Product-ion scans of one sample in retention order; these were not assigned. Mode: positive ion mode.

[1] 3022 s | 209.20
139.1230=130
149.0663=940
167.0569=511
190.1820=30
191.0908=1000

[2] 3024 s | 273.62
114.1000=355
142.1047=352
179.0249=981
196.1115=828
197.0359=1000
211.8692=344
214.1398=388
239.1280=347
255.1731=497

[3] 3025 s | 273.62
149.1248=42
153.0906=42
161.1476=88
171.0742=78
213.1781=71
215.1279=98
239.1082=281
255.2201=205
256.2037=201
257.1706=1000

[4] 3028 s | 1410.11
703.6625=603
704.6558=346
705.7905=102
706.6147=750
707.5630=404
720.6091=75
721.6188=40
887.7977=37
889.6273=1000
890.6362=561

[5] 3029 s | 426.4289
109.1003=29
116.1067=37
146.0815=35
155.1181=30
356.3768=31
378.4091=89
384.3835=477
396.4187=802
408.4192=1000
426.4301=409

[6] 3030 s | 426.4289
146.1180=25
370.3185=61
380.4464=67
396.4668=413
409.4267=1000

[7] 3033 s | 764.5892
184.0231=189
577.5455=55
578.5892=62
579.5579=1000
623.5183=405
706.5466=835

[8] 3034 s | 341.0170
95.0854=10
109.1006=6
324.9860=223
326.9664=10
341.0172=1000

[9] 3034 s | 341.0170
95.0873=60
99.0864=38
123.1104=79
239.8252=36
249.2959=41
266.2869=36
281.3256=68
325.0508=1000
326.0288=503
327.0598=77

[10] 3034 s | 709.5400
124.9996=30
184.0730=1000
185.0765=369
186.0773=298
187.0810=38

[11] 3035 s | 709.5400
184.0604=1000
185.0546=391
186.0586=252
186.9985=32

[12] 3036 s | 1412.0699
703.6257=62
704.6746=121
705.8804=153
706.5720=1000
707.5157=160
708.5203=101
720.5837=146
889.6140=140
890.6674=187
891.6262=177

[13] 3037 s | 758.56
184.0469=1000
185.0407=272
186.0635=113
617.6230=20

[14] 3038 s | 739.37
184.0546=190
365.3198=42
598.4425=484
647.4370=23
648.4875=64
722.3087=1000

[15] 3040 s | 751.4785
184.1009=133
647.5353=227
705.5600=1000

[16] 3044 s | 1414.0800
706.0579=48
706.7396=954
707.6644=1000
708.6329=254
720.6707=127
721.6630=173
889.7722=44
890.7490=74
891.7378=43
1354.1146=37

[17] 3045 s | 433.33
127.1718=733
141.1707=675
149.0608=263
275.1592=1000
289.1740=944
293.2679=341
307.3128=345
343.0337=167
345.0588=448
415.4605=917

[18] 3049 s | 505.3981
123.0807=44
270.3223=62
347.3737=41
447.3756=93
449.1650=113
450.2000=43
469.4950=110
475.5459=49
487.4475=1000
488.4509=234

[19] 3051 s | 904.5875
284.3062=245
644.6037=232
646.6791=187
719.5745=169
815.8434=239
844.6419=374
845.6540=276
846.6418=235
886.5931=1000
887.6529=692

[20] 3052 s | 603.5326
95.0850=616
97.1007=326
109.1008=438
111.1164=191
121.1008=400
135.1165=410
149.1321=242
247.2415=185
265.2518=406
603.5321=1000

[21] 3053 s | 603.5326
135.1091=73
163.1540=47
247.2313=178
265.2582=1000
321.2609=262
341.3957=60
529.6033=158
545.5461=50
547.4341=97
585.5182=269

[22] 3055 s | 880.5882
184.0961=503
283.2783=171
695.6160=269
697.6065=170
820.6725=461
821.6920=272
848.7805=131
854.6985=158
862.6524=1000
865.4990=332

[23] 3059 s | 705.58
124.9995=21
184.0730=1000
185.0766=261
186.0773=115

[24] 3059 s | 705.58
184.0894=1000
185.0844=173
186.0833=76
687.5959=102

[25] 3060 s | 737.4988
184.0731=1000
185.0768=152
186.0762=61
189.8099=42
247.2292=42
324.3553=46
453.0849=50
549.3116=99
605.3707=136
661.4358=104

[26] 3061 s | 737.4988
184.1194=327
551.6247=68
552.5574=1000
639.5223=93
677.6180=92
678.5597=153
679.5046=928
681.4789=64
718.9579=48
719.7682=116

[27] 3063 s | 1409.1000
703.6614=617
704.6796=142
705.7867=112
706.6351=711
717.6450=36
720.6287=83
886.7123=60
887.8094=91
889.6035=1000
890.3596=48

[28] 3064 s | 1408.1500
685.5708=22
686.6031=37
703.6218=815
704.6102=1000
705.6030=349
717.7147=29
718.6620=41
886.6924=469
887.7017=747
888.6841=311

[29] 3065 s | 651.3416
277.3323=92
295.3087=682
309.2817=38
321.9858=306
341.3876=41
539.3271=55
594.3356=174
595.3939=721
632.6993=53
634.1796=1000

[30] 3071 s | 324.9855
171.1997=82
179.2184=88
197.2538=104
213.2089=82
267.2499=174
269.1229=108
279.2684=178
280.0930=243
293.2400=221
307.3245=1000

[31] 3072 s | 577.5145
95.0850=329
97.1007=161
109.1008=260
121.1008=121
123.1165=135
135.1165=131
239.2363=96
265.2519=141
465.2540=86
577.5167=1000

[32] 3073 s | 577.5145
135.0685=159
237.2590=136
239.1557=565
247.2726=185
265.2237=1000
321.3806=329
341.2819=454
503.5030=298
521.3284=690
559.5096=709

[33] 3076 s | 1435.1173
703.6603=564
704.6658=49
717.7129=29
730.7000=46
731.9601=93
732.6703=746
746.6765=79
913.8634=48
915.6494=1000
916.5850=31

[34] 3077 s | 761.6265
184.0507=935
185.1219=134
283.2961=133
523.3060=82
575.8900=87
576.6595=1000
620.6074=130
703.5692=385
726.7019=89
743.7455=214

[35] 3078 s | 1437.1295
704.7295=163
705.8855=155
706.6678=853
732.6874=1000
733.6638=230
734.6665=159
746.7008=130
915.7405=152
916.8208=256
917.7717=233

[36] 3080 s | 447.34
149.0229=1000
149.0445=237
151.0413=91
341.0178=128
342.0165=145
343.0144=901
359.0275=115
360.0279=109
361.0250=724
431.0847=75

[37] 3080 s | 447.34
85.1170=82
141.0982=270
149.0911=21
289.1141=292
307.2251=136
343.1047=31
431.0833=1000
431.8141=31

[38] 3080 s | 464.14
149.0443=289
215.8554=59
225.0488=59
341.0186=145
342.0184=157
343.0147=1000
359.0301=121
360.0247=134
361.0257=701
431.0868=227

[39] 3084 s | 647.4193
479.2336=113
535.2961=734
591.3588=1000
647.4210=670

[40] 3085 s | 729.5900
184.0425=1000
546.4966=42
669.5772=42
670.5477=307
711.7295=164

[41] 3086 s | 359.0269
149.1666=316
191.2112=410
201.2159=225
289.3052=207
299.2475=282
301.1175=245
303.2674=262
336.6867=227
341.2052=1000
342.2321=404

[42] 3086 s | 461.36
85.0895=159
148.9933=113
155.1280=263
195.1372=142
289.1387=353
303.1375=366
307.2577=174
321.2128=103
443.4561=121
445.1239=1000

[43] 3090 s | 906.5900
613.6371=170
629.5869=112
846.7373=126
848.6580=317
870.8668=168
871.9598=151
876.5824=127
888.9157=1000
889.8500=369
891.0481=161

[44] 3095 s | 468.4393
123.1165=29
311.2935=196
328.3202=196
368.3513=934
412.3774=33
468.4398=1000

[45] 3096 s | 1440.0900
706.7647=929
707.6517=901
708.5911=196
720.6593=112
721.6416=132
732.7717=944
733.6553=1000
734.5939=225
746.6693=119
747.6692=149

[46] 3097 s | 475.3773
99.1232=366
141.1693=430
155.1428=344
169.1744=325
289.1187=567
303.1470=431
307.2350=404
317.1231=435
419.2770=1000
457.4704=650

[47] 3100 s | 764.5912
184.0512=467
526.3461=39
577.6480=29
578.6218=41
579.5585=444
623.5272=1000
706.5534=939
746.6174=22

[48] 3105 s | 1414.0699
706.6562=961
707.5648=1000
708.4993=233
720.5933=132
721.5872=170
722.5942=29
889.6399=56
890.6644=71
1353.9838=38
1354.9927=21

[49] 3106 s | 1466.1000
732.6913=619
733.6305=1000
734.5757=555
746.6531=86
747.6493=140
748.6500=76
915.6693=27
916.7314=59
917.7792=38
1407.1284=52

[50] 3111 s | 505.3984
235.1261=45
298.2599=47
403.3408=43
432.4734=71
447.5148=65
449.3945=192
469.4696=97
475.3618=165
487.4466=1000
488.4365=319

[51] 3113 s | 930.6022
286.9908=129
469.4547=293
470.4304=366
483.4396=461
484.4761=411
653.4968=136
872.8165=121
895.7941=195
912.7762=1000
913.6901=231

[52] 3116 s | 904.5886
281.2990=109
611.5188=303
644.6105=97
719.8237=68
844.8151=81
845.6652=219
846.6088=83
868.9164=76
886.7212=1000
887.7100=250

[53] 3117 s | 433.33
85.0926=421
99.1101=204
127.1105=714
141.1178=804
149.0183=291
275.1225=949
289.1527=1000
293.1717=303
307.2189=285
415.4449=846

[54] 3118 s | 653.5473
267.3191=145
295.3035=372
297.3412=211
324.1373=145
367.3627=1000
369.2958=267
596.6464=118
597.4595=749
635.7750=683
636.4727=597

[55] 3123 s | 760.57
184.0244=1000
185.0335=231
186.0158=101

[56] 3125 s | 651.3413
277.3042=131
295.3073=906
295.9097=20
322.0236=473
341.2456=66
591.6552=26
595.4959=126
632.5291=90
633.7151=287
634.3945=1000

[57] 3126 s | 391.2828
113.0916=292
149.0027=1000
163.1317=20
167.0252=192
205.2293=25
261.0312=154
279.1487=854
373.3690=166

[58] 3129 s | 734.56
184.0632=1000
185.0666=276
186.0758=109

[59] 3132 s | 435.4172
95.0850=617
97.1007=443
109.1008=902
111.1164=439
123.1165=896
137.1322=1000
151.1478=448
183.1376=648
417.4083=458
435.4144=587

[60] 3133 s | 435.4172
267.2585=101
281.2650=107
295.2989=123
309.3452=143
323.3325=116
337.3285=137
351.3778=179
365.3963=102
399.4622=136
417.4155=1000

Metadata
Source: Homo sapiens
MS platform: LTQ Orbitrap Velos
Time: 24 h
Method: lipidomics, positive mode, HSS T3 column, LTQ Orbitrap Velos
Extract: MPLEx chloroform phase (lipids)
Treatment: mock infection
Material: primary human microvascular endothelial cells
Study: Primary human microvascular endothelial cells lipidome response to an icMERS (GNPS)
